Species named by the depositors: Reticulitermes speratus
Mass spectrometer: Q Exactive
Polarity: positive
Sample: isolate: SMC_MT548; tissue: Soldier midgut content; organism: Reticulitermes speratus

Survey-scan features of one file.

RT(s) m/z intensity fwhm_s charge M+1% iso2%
962 349.8921 2.4e4 26 - - -
964 338.9072 2.6e4 22 - - -
964 309.1643 2.5e4 41 - - -
964 266.1230 2.3e4 44 - - -
964 873.5451 2.3e4 21 - - -
967 273.2212 5.3e4 13 - - -
967 681.2532 2.5e4 24 - - -
968 437.3240 2.2e4 90 - - -
970 339.9978 3.2e4 144 - - -
970 430.3893 2.8e4 16 - - -
972 428.3735 4.4e4 11 - - -
972 328.2847 2.5e4 85 - - -
974 409.3791 2.9e4 8 - - -
976 352.3208 3.1e4 17 - - -
976 430.2436 3.0e4 92 - - -
976 692.4500 2.7e4 16 - - -
976 342.9626 2.6e4 35 - - -
978 400.3784 3.6e4 12 - - -
978 794.3251 2.7e4 33 - - -
980 468.8045 2.5e4 11 - - -
981 354.9321 3.1e4 18 - - -
981 304.1929 2.4e4 57 - - -
981 298.3468 2.4e4 21 - - -
983 284.3312 7.7e4 18 1 25 -
983 296.9924 2.5e4 14 - - -
984 303.1147 5.5e4 90 - - -
984 474.1356 2.7e4 23 - - -
984 512.3308 2.5e4 8 - - -
986 476.3066 4.0e4 28 - - -
986 480.2343 3.2e4 46 - - -
986 436.3419 2.9e4 25 - - -
988 306.2790 3.9e4 7 - - -
990 434.3630 6.8e4 9 - - -
990 421.3787 2.8e4 12 - - -
990 366.8657 2.6e4 97 - - -
991 354.3365 4.8e4 10 - - -
991 610.3356 4.4e4 8 - - -
991 385.2197 2.6e4 83 - - -
991 349.9972 2.6e4 97 - - -
993 659.2886 7.1e4 8 - - -
993 321.2058 2.5e4 40 - - -
993 251.0370 2.4e4 80 - - -
994 682.3639 8.4e4 10 1 44 -
994 697.3642 7.2e4 10 1 57 -
994 652.4445 2.9e4 29 - - -
994 223.0637 2.4e4 50 - - -
998 241.2037 2.8e4 46 - - -
998 397.3314 2.7e4 97 - - -
999 261.9175 2.6e4 38 - - -
1001 390.3129 6.7e4 10 - - -
1001 266.1228 2.5e4 41 - - -
1002 651.4430 1.1e5 28 - - -
1002 327.9533 2.6e4 59 - - -
1002 784.4898 2.5e4 13 - - -
1002 343.2843 2.3e4 88 - - -
1004 692.4501 3.1e4 15 - - -
1006 318.2275 2.4e4 26 - - -
1008 354.3365 7.4e4 10 - - -
1008 491.2922 4.4e4 9 - - -
1008 674.4628 3.9e4 10 - - -
1009 377.0185 2.6e4 57 - - -
1009 359.9472 2.6e4 66 - - -
1009 341.9044 2.6e4 21 - - -
1009 252.1466 2.3e4 48 - - -
1011 270.2791 5.2e4 18 - - -
1014 350.8924 2.9e4 70 - - -
1014 330.9157 2.6e4 54 - - -
1014 452.8731 2.4e4 18 - - -
1017 676.2981 3.1e4 90 - - -
1019 245.9451 3.2e4 28 - - -
1019 394.3314 2.8e4 8 - - -
1021 354.9322 2.5e4 36 - - -
1021 230.1237 2.3e4 33 - - -
1021 281.2474 2.3e4 56 - - -
1022 334.9596 2.7e4 138 - - -
1024 423.4308 5.4e4 10 - - -
1026 414.2697 2.6e4 68 - - -
1026 296.9927 2.4e4 32 - - -
1026 746.5632 2.4e4 21 - - -
1027 302.2327 2.5e4 67 - - -
1027 342.9624 2.4e4 22 - - -
1027 320.2068 2.3e4 113 - - -
1029 475.3871 5.9e4 10 - - -
1029 304.2665 5.6e4 36 - - -
1029 491.3613 3.1e4 10 - - -
1029 309.0556 2.5e4 79 - - -
1031 349.9972 3.1e4 54 - - -
1031 311.9457 2.8e4 36 - - -
1031 294.8672 2.6e4 27 - - -
1032 274.0178 2.5e4 155 - - -
1034 385.9908 2.4e4 25 - - -
1035 608.3858 1.1e5 1736 - - -
1035 480.2340 2.5e4 48 - - -
1035 437.3239 2.4e4 110 - - -
1035 495.2535 2.4e4 39 - - -
1036 317.9357 2.9e4 78 - - -
1039 512.3309 4.1e4 89 - - -
1039 513.8427 2.9e4 40 - - -
1039 378.9780 2.3e4 18 - - -
1040 304.2339 5.1e4 7 - - -
1040 338.9071 2.6e4 30 - - -
1040 318.1911 2.3e4 18 - - -
1040 376.3189 2.3e4 10 - - -
1044 279.2318 2.8e4 31 - - -
1044 394.3530 2.4e4 8 - - -
1046 377.0184 3.9e4 16 - - -
1046 300.0242 2.7e4 200 - - -
1048 266.9380 4.8e4 20 - - -
1048 441.8885 2.7e4 62 - - -
1049 540.4471 2.5e4 9 - - -
1050 304.2665 5.3e4 20 - - -
1052 678.4613 6.2e4 57 - - -
1053 313.0371 5.0e4 69 - - -
1053 350.8921 2.4e4 18 - - -
1055 304.1760 3.1e4 141 - - -
1055 341.9048 2.9e4 45 - - -
1055 476.3067 2.9e4 38 - - -
1057 554.1762 1.0e5 14 1 51 36
1057 664.4554 2.9e4 59 - - -
1057 323.9571 2.7e4 79 - - -
1057 279.0239 2.4e4 33 - - -
1059 681.2535 2.9e4 69 - - -
1059 226.0120 2.6e4 28 - - -
1061 354.9322 2.3e4 38 - - -
1062 399.3944 5.9e4 9 - - -
1064 436.3421 3.3e4 56 - - -
1064 565.3628 2.8e4 73 - - -
1064 379.0976 2.4e4 25 - - -
1066 653.4152 3.0e4 91 - - -
1066 293.9614 2.8e4 20 - - -
1066 246.1700 2.7e4 69 - - -
1067 335.0326 3.5e4 33 - - -
1067 794.3247 3.1e4 50 - - -
1067 326.9200 2.3e4 20 - - -
1069 323.9316 3.3e4 94 - - -
1070 378.9782 2.5e4 11 - - -
1072 436.3786 3.5e4 6 - - -
1072 468.8059 2.6e4 12 - - -
1073 302.2325 2.5e4 6 - - -
1075 282.2940 7.7e4 9 - - -
1075 320.2348 4.9e4 10 - - -
1075 357.9272 4.1e4 36 - - -
1075 251.1278 2.6e4 47 - - -
1075 295.2269 2.3e4 16 - - -
1077 511.8297 1.2e5 27 - - -
1077 441.2537 1.1e5 10 - - -
1077 419.3156 9.9e4 20 - - -
1077 401.2620 7.0e4 20 2 50 -
1077 247.2421 6.5e4 10 - - -
1077 426.2893 6.1e4 9 - - -
1077 759.2228 5.3e4 49 - - -
1077 402.3159 5.1e4 10 - - -
1077 455.3058 4.0e4 10 - - -
1077 452.3944 3.4e4 11 - - -
1077 320.2067 3.1e4 14 - - -
1077 335.9719 3.0e4 58 - - -
1077 624.2359 2.6e4 17 - - -
1077 288.2171 2.5e4 19 - - -
1079 407.2582 7.5e4 10 - - -
1079 343.1647 5.7e4 27 - - -
1079 332.2795 5.5e4 41 - - -
1079 434.2189 5.1e4 10 - - -
1079 395.3635 4.1e4 11 - - -
1079 458.3058 3.7e4 9 - - -
1079 318.1534 3.0e4 23 - - -
1079 318.2275 2.8e4 55 - - -
1081 533.3409 7.6e4 61 - - -
1081 339.9980 2.8e4 60 - - -
1084 346.9748 3.4e4 67 - - -
1084 241.2037 3.0e4 46 - - -
1086 524.3715 6.8e4 16 1 45 -
1086 304.2299 6.2e4 66 - - -
1086 303.2895 2.6e4 6 - - -
1087 343.2842 2.8e4 111 - - -
1087 430.9853 2.5e4 21 - - -
1089 545.4203 6.3e4 11 1 31 -
1089 585.4133 5.0e4 8 - - -
1089 304.3045 2.6e4 23 - - -
1089 601.3866 2.4e4 6 - - -
1090 397.3312 2.4e4 31 - - -
1091 388.2540 2.4e4 18 - - -
1093 457.3677 5.0e4 10 - - -
1093 243.0427 2.4e4 13 - - -
1093 298.8778 2.4e4 15 - - -
1095 687.2018 2.6e4 198 - - -
1097 332.9595 3.0e4 77 - - -
1101 656.3903 5.3e4 41 1 54 -
1101 436.3421 3.1e4 28 - - -
1101 474.1356 3.1e4 57 - - -
1101 394.3528 3.0e4 47 - - -
1102 274.0179 2.4e4 76 - - -
1104 425.9145 3.2e4 14 - - -
1104 282.9047 2.7e4 44 - - -
1106 422.3630 4.8e4 12 - - -
1106 388.3421 4.4e4 28 - - -
1106 555.3541 3.6e4 21 - - -
1106 794.3248 2.4e4 13 - - -
1107 452.3217 4.1e4 10 - - -
1108 293.9614 2.6e4 148 - - -
1108 380.9481 2.6e4 122 - - -
1112 331.9738 6.4e4 8 - - -
1112 339.9041 6.4e4 8 - - -
1112 304.2665 6.2e4 89 - - -
1112 330.9159 3.9e4 11 - - -
1112 271.9166 3.8e4 9 - - -
1112 253.9875 2.9e4 28 - - -
1112 336.9091 2.8e4 59 - - -
1114 341.9047 2.8e4 22 - - -
1114 378.9781 2.5e4 19 - - -
1116 482.3244 4.7e4 15 - - -
1116 335.2219 2.4e4 32 - - -
1118 441.2523 4.1e4 11 - - -
1118 320.3159 2.9e4 12 - - -
1118 410.2116 2.5e4 7 - - -
1118 441.8882 2.3e4 18 - - -
1119 303.2895 3.4e4 10 - - -
1119 333.9744 2.6e4 172 - - -
1119 287.0891 2.6e4 26 - - -
1119 371.3156 2.6e4 144 - - -
1119 372.8830 2.5e4 99 - - -
1121 435.3946 9.1e4 19 1 37 -
1121 610.3353 3.3e4 12 - - -
1121 658.5102 3.0e4 55 - - -
1125 653.4152 2.8e4 55 - - -
1128 414.2694 2.4e4 63 - - -
1129 282.9048 3.0e4 21 - - -
1129 794.3246 2.7e4 116 - - -
1129 366.8658 2.6e4 103 - - -
1129 309.9481 2.3e4 29 - - -
1129 415.3418 2.3e4 90 - - -
1131 463.4259 5.3e4 9 - - -
1131 476.3067 3.5e4 78 - - -
1131 271.1441 3.0e4 27 - - -
1131 338.0091 2.5e4 57 - - -
1131 371.1673 2.4e4 9 - - -
1131 550.2175 2.3e4 80 - - -
1132 702.5367 2.7e4 33 - - -
1132 275.9383 2.6e4 17 - - -
1132 350.3265 2.5e4 83 - - -
1134 222.1701 3.5e4 9 - - -
1134 281.2474 2.5e4 83 - - -
1134 306.8942 2.3e4 80 - - -
1135 702.4704 2.4e4 29 - - -
1139 425.9145 2.8e4 10 - - -
1142 272.9974 2.6e4 144 - - -
1142 486.4154 2.5e4 8 - - -
1142 317.9357 2.3e4 41 - - -
1146 394.2164 8.7e4 11 1 23 -
1146 471.3263 3.3e4 8 - - -
1146 341.9045 2.5e4 29 - - -
1146 337.1672 2.5e4 6 - - -
1148 288.9930 2.8e4 59 - - -
1148 271.9164 2.3e4 67 - - -
1151 441.2522 3.6e4 10 - - -
1151 495.2524 3.0e4 23 - - -
1151 480.2340 2.7e4 16 - - -
1151 262.1652 2.7e4 42 - - -
1151 223.0635 2.3e4 8 - - -
1153 404.1589 3.7e4 12 - - -
1153 345.9397 2.4e4 32 - - -
1153 318.2559 2.3e4 67 - - -
1155 394.3529 2.9e4 53 - - -
1155 323.9571 2.5e4 35 - - -
1157 476.3713 6.3e4 10 1 33 -
1157 297.0823 4.1e4 13 - - -
1157 339.9978 2.3e4 34 - - -
1158 267.0088 3.6e4 92 - - -
1158 392.9937 2.7e4 90 - - -
1160 492.3456 2.7e4 10 - - -
1160 420.3190 2.4e4 96 - - -
1163 346.9750 3.4e4 16 - - -
1163 361.9128 2.9e4 6 - - -
1163 702.5361 2.8e4 29 - - -
1165 555.3537 3.0e4 72 - - -
1165 339.0452 2.3e4 196 - - -
1166 339.1314 5.2e4 34 - - -
1166 256.2271 5.2e4 9 - - -
1167 349.8919 2.3e4 29 - - -
1169 366.8659 2.8e4 23 - - -
1171 335.2220 2.8e4 63 - - -
1171 249.1848 2.6e4 92 - - -
1172 328.2844 2.3e4 23 - - -
1174 296.9926 2.5e4 24 - - -
1177 397.3313 2.8e4 29 - - -
1179 243.1955 5.1e4 12 - - -
1179 242.2115 3.9e4 12 - - -
1179 306.8941 3.1e4 24 - - -
1179 784.4901 2.7e4 86 - - -
1179 653.4149 2.6e4 41 - - -
1179 302.2329 2.5e4 95 - - -
1179 238.0947 2.5e4 48 - - -
1181 270.2427 6.6e4 8 - - -
1181 250.1779 4.9e4 8 - - -
1181 417.3689 4.2e4 8 - - -
1181 614.4838 3.6e4 384 - - -
1181 227.2118 3.2e4 8 - - -
1181 550.2175 2.9e4 32 - - -
1181 368.3159 2.3e4 7 - - -
1183 304.2299 5.7e4 101 - - -
1183 512.3309 2.5e4 6 - - -
1183 303.2167 2.5e4 14 - - -
1184 594.3404 4.4e4 16 - - -
1186 425.9144 2.8e4 44 - - -
1186 300.0242 2.5e4 78 - - -
1190 304.1914 3.5e4 26 - - -
1190 366.8660 3.4e4 34 - - -
1190 746.5630 2.7e4 28 - - -
1190 304.3028 2.4e4 45 - - -
1190 436.3423 2.4e4 17 - - -
1190 250.9558 2.3e4 40 - - -
1192 320.2068 2.6e4 87 - - -
1194 317.9852 2.4e4 92 - - -
1197 271.1441 2.7e4 65 - - -
1197 254.0313 2.4e4 46 - - -
1197 348.9216 2.3e4 50 - - -
1198 761.2208 2.3e4 13 - - -
1198 624.2363 2.3e4 16 - - -
1200 716.4864 2.9e4 39 - - -
1200 430.9855 2.6e4 14 - - -
1200 361.9129 2.3e4 7 - - -
1201 333.9744 3.1e4 39 - - -
1201 371.3156 2.3e4 58 - - -
1203 401.7637 2.6e4 25 - - -
1204 480.2345 2.7e4 26 - - -
1207 477.3576 8.1e4 10 1 31 -
1207 330.9159 2.6e4 13 - - -
1209 422.3031 7.9e4 59 - - -
1211 476.3070 2.7e4 58 - - -
1211 334.9595 2.6e4 10 - - -
1211 429.4052 2.5e4 53 - - -
1211 653.4153 2.4e4 13 - - -
1211 917.5732 2.3e4 37 - - -
1213 393.0655 5.8e4 16 - - -
1213 345.0181 3.9e4 46 - - -
1213 378.9779 3.5e4 28 - - -
1213 784.4903 3.0e4 59 - - -
1213 266.1986 2.7e4 45 - - -
1213 317.9357 2.4e4 46 - - -
1213 365.8668 2.3e4 44 - - -
1214 536.3347 3.2e4 8 - - -
1214 310.9774 3.1e4 98 - - -
1214 397.3312 2.6e4 32 - - -
1214 359.9470 2.5e4 77 - - -
1214 241.1224 2.4e4 185 - - -
1216 304.2664 6.0e4 65 - - -
1216 512.3307 4.2e4 32 - - -
1216 555.3540 3.4e4 13 - - -
1216 336.9091 2.6e4 41 - - -
1216 349.9972 2.6e4 127 - - -
1217 406.3291 7.8e4 53 - - -
1217 339.3450 5.4e4 48 - - -
1217 239.1278 2.7e4 11 - - -
1217 228.9787 2.3e4 27 - - -
1219 356.2792 2.4e4 16 - - -
1221 249.1849 3.1e4 50 - - -
1221 241.2037 2.7e4 40 - - -
1221 550.2179 2.5e4 18 - - -
1222 328.0114 2.3e4 55 - - -
1224 334.9596 2.7e4 24 - - -
1225 556.3374 4.4e4 10 - - -
1227 571.4336 4.5e4 8 - - -
1227 513.4306 4.4e4 8 - - -
1227 276.1211 2.5e4 51 - - -
1231 256.2271 4.3e4 13 - - -
1231 799.2790 2.4e4 14 - - -
1232 230.1238 3.0e4 16 - - -
1232 254.2115 2.4e4 36 - - -
1232 555.3537 2.3e4 12 - - -
1234 373.2879 1.1e5 10 1 25 -
1234 304.3042 3.1e4 13 - - -
1234 345.9398 2.9e4 31 - - -
1234 341.9047 2.5e4 53 - - -
1234 335.2220 2.5e4 52 - - -
1236 371.3157 3.3e4 32 - - -
1236 318.2275 2.4e4 101 - - -
1237 327.9042 2.3e4 34 - - -
1241 325.2920 8.6e4 67 - - -
1241 533.8426 4.4e4 86 - - -
1241 247.9433 2.3e4 21 - - -
1243 380.9476 2.4e4 46 - - -
1245 503.3733 5.0e4 9 - - -
1246 441.8883 2.8e4 7 - - -
1246 480.2342 2.5e4 17 - - -
1248 226.1802 1.2e5 12 - - -
1248 386.3264 1.1e5 11 - - -
1248 270.2427 5.7e4 11 - - -
1248 250.1778 5.4e4 14 - - -
1248 245.1747 3.4e4 21 - - -
1248 243.1955 2.6e4 14 - - -
1248 274.0179 2.4e4 92 - - -
1248 277.9099 2.4e4 154 - - -
1248 293.9614 2.4e4 74 - - -
1248 281.2473 2.3e4 78 - - -
1250 271.2267 1.1e5 12 1 21 -
1250 566.3820 3.1e4 19 - - -
1250 436.3422 3.1e4 44 - - -
1250 245.9451 3.0e4 74 - - -
1250 372.8831 2.6e4 98 - - -
1250 239.1430 2.6e4 78 - - -
1252 436.3787 8.4e4 16 1 30 -
